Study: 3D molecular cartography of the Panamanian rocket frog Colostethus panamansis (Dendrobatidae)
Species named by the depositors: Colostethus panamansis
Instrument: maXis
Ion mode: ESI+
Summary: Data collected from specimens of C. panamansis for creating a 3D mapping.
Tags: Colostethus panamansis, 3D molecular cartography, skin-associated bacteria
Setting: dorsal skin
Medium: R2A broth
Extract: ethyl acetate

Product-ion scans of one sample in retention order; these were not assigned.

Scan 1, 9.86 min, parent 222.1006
TOP [above 50% of base peak] | 120.080 190.996 207.033 209.014
HIGH [15-50%] | 104.049 133.020 137.053 146.048 149.094 163.075 169.036 190.809 191.965 207.101 210.008 211.064

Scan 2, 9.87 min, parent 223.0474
TOP [above 50% of base peak] | 120.081 191.003 207.030 209.012
HIGH [15-50%] | 120.063 122.958 151.057 177.051 177.101 190.983 192.977 195.003 196.967 197.967 205.138 208.039 210.024

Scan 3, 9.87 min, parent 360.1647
TOP [above 50% of base peak] | 188.071
HIGH [15-50%] | 146.059 159.097
MID [4-15%] | 102.042 111.072 128.110 145.086 149.096 156.103 170.061 173.085 184.028 189.075 241.006 248.183 269.155 303.142 325.221

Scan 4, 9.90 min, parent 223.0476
TOP [above 50% of base peak] | 191.997 209.011
HIGH [15-50%] | 95.083 123.079 183.090 183.954 190.998 207.028 210.011
MID [4-15%] | 161.078 171.113 177.004 187.111

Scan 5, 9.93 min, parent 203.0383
TOP [above 50% of base peak] | 185.041 186.049
HIGH [15-50%] | 187.049
MID [4-15%] | 109.010 125.006 142.077 153.070 171.027 184.031 188.046
LOW [below 4%] | 152.058

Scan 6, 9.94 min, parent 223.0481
TOP [above 50% of base peak] | 207.036 209.013 211.007
HIGH [15-50%] | 98.105 108.049 112.078 119.086 120.068 135.042 149.130 160.022 163.970 165.018 172.959 189.021 191.000 202.965 210.009

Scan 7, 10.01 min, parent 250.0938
TOP [above 50% of base peak] | 182.052
HIGH [15-50%] | 134.048 165.020
MID [4-15%] | 122.020 133.013 134.106 135.054 135.089 152.058 182.978 183.049 184.049 203.157 205.069 205.997 230.898

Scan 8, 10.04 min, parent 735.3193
TOP [above 50% of base peak] | 209.117
HIGH [15-50%] | 135.079 173.096 210.119
MID [4-15%] | 132.991 175.029 273.097 284.116 305.314 307.098 343.217 370.206 407.042 492.862 509.001 534.766 567.337 732.193

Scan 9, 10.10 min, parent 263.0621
TOP [above 50% of base peak] | 245.070
HIGH [15-50%] | 246.072
MID [4-15%] | 163.964 185.021 190.066 216.077 217.076 220.088 232.102 233.105 245.132 253.154
LOW [below 4%] | 113.027 167.069 180.994 217.105 220.147 245.215

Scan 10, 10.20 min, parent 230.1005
TOP [above 50% of base peak] | 212.107
HIGH [15-50%] | 184.072 184.111 213.110
MID [4-15%] | 128.062 129.065 130.067 156.081 157.084 170.096 185.078 185.112 200.110
LOW [below 4%] | 105.044 171.076

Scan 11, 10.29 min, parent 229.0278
TOP [above 50% of base peak] | 144.045
MID [4-15%] | 96.958 126.091 132.046 138.053 145.047 149.081 153.923 188.133 207.060 210.090 212.114 227.078

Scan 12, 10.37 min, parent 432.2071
TOP [above 50% of base peak] | 119.085 135.081
HIGH [15-50%] | 107.086
MID [4-15%] | 103.133 108.090 120.090 129.051 136.085 137.067 153.090 239.141 281.134 388.334 389.182
LOW [below 4%] | 156.986 258.105 354.892 390.183

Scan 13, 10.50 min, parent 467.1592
TOP [above 50% of base peak] | 224.108 407.171
HIGH [15-50%] | 114.057 192.004 192.024 217.131 223.078 225.110 226.107 252.099 253.150 283.080 285.157 385.204 393.142 404.177 408.186 465.246

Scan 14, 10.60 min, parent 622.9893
TOP [above 50% of base peak] | 540.006
HIGH [15-50%] | 393.969 413.978 455.987 475.993 477.991 558.017
MID [4-15%] | 287.947 289.941 290.926 329.958 331.953 351.959 395.965 415.974 457.979 478.992 541.007

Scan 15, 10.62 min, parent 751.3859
TOP [above 50% of base peak] | 437.192
HIGH [15-50%] | 438.194 749.255
MID [4-15%] | 259.133 285.166 335.216 338.271
LOW [below 4%] | 125.073 130.070 141.094 276.205 277.141 327.018 378.869 428.105 437.135 439.211 569.275

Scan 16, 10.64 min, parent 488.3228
TOP [above 50% of base peak] | 137.046
HIGH [15-50%] | 119.083 136.062 138.051 335.291 444.349
MID [4-15%] | 111.032 135.080 138.075 207.101 214.992 219.054 253.076 259.124 264.090 318.287 352.317 445.355

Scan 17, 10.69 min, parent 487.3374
TOP [above 50% of base peak] | 136.061 137.046
HIGH [15-50%] | 335.291
MID [4-15%] | 95.083 111.081 119.081 122.971 123.080 138.050 173.094 191.075 224.151 248.987 318.294 352.331 386.098 444.349 471.327

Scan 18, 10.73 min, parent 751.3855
TOP [above 50% of base peak] | 437.191
HIGH [15-50%] | 337.233 438.199 749.259
MID [4-15%] | 97.074 123.043 142.952 189.045 233.083 291.242 335.174 339.246 351.110 391.213 451.205 461.997 510.951 748.459

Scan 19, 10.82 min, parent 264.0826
TOP [above 50% of base peak] | 186.054
HIGH [15-50%] | 105.035
MID [4-15%] | 137.044 187.051 246.091
LOW [below 4%] | 105.075 124.074 131.039 149.072 157.105 158.056 217.088

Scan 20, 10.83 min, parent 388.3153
TOP [above 50% of base peak] | 95.086 225.042
HIGH [15-50%] | 101.030 117.065 119.084 123.117 125.099 129.073 144.045 145.104 150.095 153.995 179.971 224.061 228.139 237.219 300.144 317.275

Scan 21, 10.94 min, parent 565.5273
TOP [above 50% of base peak] | 282.278 310.309
HIGH [15-50%] | 281.294 309.327 327.338 563.371
MID [4-15%] | 123.043 183.795 201.168 207.118 264.136 283.281 299.312 300.307 311.314 437.189 458.055 563.280

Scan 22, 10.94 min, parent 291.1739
TOP [above 50% of base peak] | 249.185
HIGH [15-50%] | 233.152 250.188
MID [4-15%] | 99.047 125.072 128.027 135.080 149.111 158.061 162.075 165.103 193.119 213.057 220.080 221.159 229.153 233.184 247.146

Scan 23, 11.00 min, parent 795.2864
TOP [above 50% of base peak] | 103.125 141.128 339.244 426.232 480.243 705.343 749.333
HIGH [15-50%] | 161.023 169.162 175.085 338.200 352.181 361.229 365.257 391.260 437.195 569.395 660.316

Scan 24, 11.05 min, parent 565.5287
TOP [above 50% of base peak] | 282.280 310.309
HIGH [15-50%] | 299.303 311.313 327.334
MID [4-15%] | 132.987 142.044 197.088 211.014 249.174 281.294 282.241 283.283 300.298 300.327 309.327 363.187 392.322

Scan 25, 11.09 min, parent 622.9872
TOP [above 50% of base peak] | 540.005
HIGH [15-50%] | 393.970 415.973 455.984 475.991 477.989 541.005 558.012
MID [4-15%] | 289.945 290.924 329.959 331.954 351.960 353.958 391.974 395.970 413.973 478.987

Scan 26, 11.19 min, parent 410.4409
TOP [above 50% of base peak] | 235.119 351.286
HIGH [15-50%] | 104.121 109.100 137.021 137.097 154.998 171.015 172.012 173.007 192.982 207.172 242.139 319.293 365.144 366.086 395.182 395.270

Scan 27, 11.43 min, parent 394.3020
TOP [above 50% of base peak] | 392.320
HIGH [15-50%] | 121.025 149.020 185.068 200.150 215.087 223.117 225.162 227.126 243.132 250.181 335.187 336.227 391.294
MID [4-15%] | 194.195 267.193 336.129 351.054

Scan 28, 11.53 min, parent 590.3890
TOP [above 50% of base peak] | 247.205 291.233 310.313 587.542 588.559
HIGH [15-50%] | 121.066 133.086 248.211 292.216 309.329 321.243 573.395
MID [4-15%] | 147.081 165.089 293.210 327.340 351.285 588.407

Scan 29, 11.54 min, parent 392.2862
TOP [above 50% of base peak] | 390.298
HIGH [15-50%] | 109.070 113.069 139.080 144.090 145.101 149.026 164.054 221.073 227.192 265.181 266.114 277.188 279.144 280.193 293.131 335.251 336.201

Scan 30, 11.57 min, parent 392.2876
TOP [above 50% of base peak] | 390.300
HIGH [15-50%] | 109.067 111.076 123.079 124.115 136.131 137.067 139.157 140.069 147.065 149.015 179.061 224.109 242.016 254.144 319.125 350.335 358.287
